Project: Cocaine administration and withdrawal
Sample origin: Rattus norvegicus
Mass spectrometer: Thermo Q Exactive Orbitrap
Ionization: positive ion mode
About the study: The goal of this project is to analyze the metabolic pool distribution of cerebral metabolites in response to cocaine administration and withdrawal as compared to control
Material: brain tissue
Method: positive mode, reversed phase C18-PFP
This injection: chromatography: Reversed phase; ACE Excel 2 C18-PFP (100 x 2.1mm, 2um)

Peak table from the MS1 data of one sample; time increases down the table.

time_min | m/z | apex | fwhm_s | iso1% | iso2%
0.51 | 154.6 | 1.4e5 | 3 | - | -
0.53 | 308.3 | 6.8e4 | 3 | 26 | -
0.53 | 203.0 | 3.2e4 | 5 | - | -
0.54 | 145.1 | 7.9e4 | 3 | - | -
0.54 | 515.8 | 4.5e4 | 5 | - | -
0.54 | 318.3 | 4.3e4 | 3 | - | -
0.54 | 249.9 | 3.4e4 | 4 | - | -
0.55 | 194.9 | 9.7e4 | 4 | - | -
0.55 | 140.1 | 4.1e4 | 5 | - | -
0.55 | 436.7 | 3.7e4 | 3 | - | -
0.55 | 414.2 | 3.7e4 | 3 | - | -
0.55 | 305.7 | 3.5e4 | 3 | - | -
0.55 | 268.9 | 3.2e4 | 6 | - | -
0.55 | 192.9 | 8.0e4 | 4 | - | -
0.55 | 260.8 | 6.1e4 | 4 | - | -
0.55 | 401.6 | 5.7e4 | 2 | - | -
0.55 | 544.6 | 4.3e4 | 3 | - | -
0.55 | 230.8 | 3.9e4 | 2 | - | -
0.55 | 437.8 | 3.7e4 | 3 | - | -
0.55 | 319.7 | 3.5e4 | 3 | - | -
0.55 | 332.6 | 3.5e4 | 4 | - | -
0.55 | 671.4 | 3.5e4 | 3 | - | -
0.55 | 473.3 | 3.4e4 | 3 | - | -
0.55 | 445.5 | 3.3e4 | 3 | - | -
0.55 | 821.1 | 3.2e4 | 2 | - | -
0.55 | 594.7 | 3.0e4 | 2 | - | -
0.55 | 630.8 | 3.0e4 | 3 | 38 | -
0.55 | 413.6 | 3.0e4 | 4 | - | -
0.56 | 163.0 | 1.1e5 | 4 | - | -
0.56 | 248.8 | 9.6e4 | 4 | - | -
0.56 | 251.1 | 8.7e4 | 4 | - | -
0.56 | 248.0 | 7.9e4 | 4 | - | -
0.56 | 402.5 | 6.5e4 | 3 | - | -
0.56 | 262.8 | 5.9e4 | 4 | - | -
0.56 | 176.9 | 5.1e4 | 4 | - | -
0.56 | 303.8 | 4.9e4 | 3 | - | -
0.56 | 403.5 | 4.7e4 | 2 | - | -
0.56 | 486.9 | 4.6e4 | 4 | - | -
0.56 | 701.1 | 4.0e4 | 1 | - | -
0.56 | 624.1 | 3.8e4 | 2 | - | -
0.56 | 852.4 | 3.8e4 | 4 | - | -
0.56 | 657.5 | 3.5e4 | 2 | 49 | -
0.56 | 261.9 | 3.4e4 | 4 | - | -
0.56 | 437.4 | 3.3e4 | 4 | - | -
0.57 | 180.0 | 1.2e5 | 4 | - | -
0.57 | 304.6 | 7.2e4 | 4 | - | -
0.57 | 558.3 | 5.3e4 | 2 | - | -
0.57 | 204.2 | 4.7e4 | 4 | - | -
0.57 | 530.5 | 4.2e4 | 4 | - | -
0.57 | 206.9 | 4.0e4 | 3 | - | -
0.57 | 416.6 | 3.8e4 | 4 | - | -
0.57 | 306.6 | 3.5e4 | 4 | - | -
0.57 | 514.9 | 3.4e4 | 8 | - | -
0.57 | 543.7 | 3.3e4 | 3 | - | -
0.57 | 493.5 | 3.3e4 | 3 | 48 | -
0.57 | 513.8 | 3.0e4 | 7 | - | -
0.57 | 584.1 | 3.0e4 | 4 | - | -
0.57 | 265.2 | 7.1e4 | 4 | - | -
0.57 | 400.3 | 6.6e4 | 4 | - | -
0.57 | 633.9 | 5.0e4 | 4 | 33 | -
0.57 | 161.2 | 4.7e4 | 6 | - | -
0.57 | 459.2 | 4.3e4 | 3 | - | -
0.57 | 446.0 | 4.0e4 | 5 | - | -
0.57 | 530.1 | 3.9e4 | 3 | - | -
0.57 | 444.9 | 3.4e4 | 6 | - | -
0.57 | 286.8 | 3.2e4 | 3 | - | -
0.57 | 808.4 | 3.0e4 | 4 | - | -
0.58 | 414.9 | 5.8e4 | 4 | - | -
0.58 | 415.9 | 3.9e4 | 4 | - | -
0.58 | 443.2 | 3.8e4 | 4 | - | -
0.58 | 301.9 | 3.5e4 | 4 | - | -
0.58 | 656.6 | 3.2e4 | 3 | - | -
0.58 | 477.5 | 3.1e4 | 4 | - | -
0.59 | 215.2 | 6.2e4 | 2 | - | -
0.59 | 300.9 | 4.2e4 | 2 | - | -
0.59 | 224.1 | 3.9e4 | 2 | - | -
0.59 | 488.4 | 3.1e4 | 5 | - | -
0.60 | 521.2 | 3.7e4 | 2 | - | -
0.60 | 524.8 | 3.5e4 | 8 | - | -
0.60 | 456.8 | 3.3e4 | 2 | - | -
0.60 | 572.8 | 3.1e4 | 4 | - | -
0.60 | 592.7 | 4.0e4 | 3 | - | -
0.60 | 627.0 | 3.5e4 | 2 | - | -
0.60 | 80.2 | 3.4e4 | 4 | - | -
0.60 | 963.3 | 3.3e4 | 4 | - | -
0.60 | 926.9 | 3.3e4 | 2 | - | -
0.60 | 588.6 | 3.0e4 | 2 | - | -
0.61 | 293.0 | 4.8e4 | 2 | - | -
0.61 | 97.1 | 3.5e4 | 6 | - | -
0.61 | 710.6 | 3.1e4 | 5 | 63 | -
0.61 | 628.4 | 3.1e4 | 7 | - | -
0.61 | 642.7 | 3.0e4 | 8 | - | -
0.61 | 85.1 | 9.8e4 | 4 | - | -
0.61 | 442.8 | 8.8e4 | 2 | - | -
0.61 | 526.8 | 8.8e4 | 2 | - | -
0.61 | 730.6 | 8.4e4 | 3 | - | -
0.61 | 630.7 | 8.3e4 | 2 | - | -
0.61 | 678.3 | 6.9e4 | 2 | - | -
0.61 | 528.9 | 4.7e4 | 5 | - | -
0.61 | 655.5 | 4.7e4 | 4 | - | -
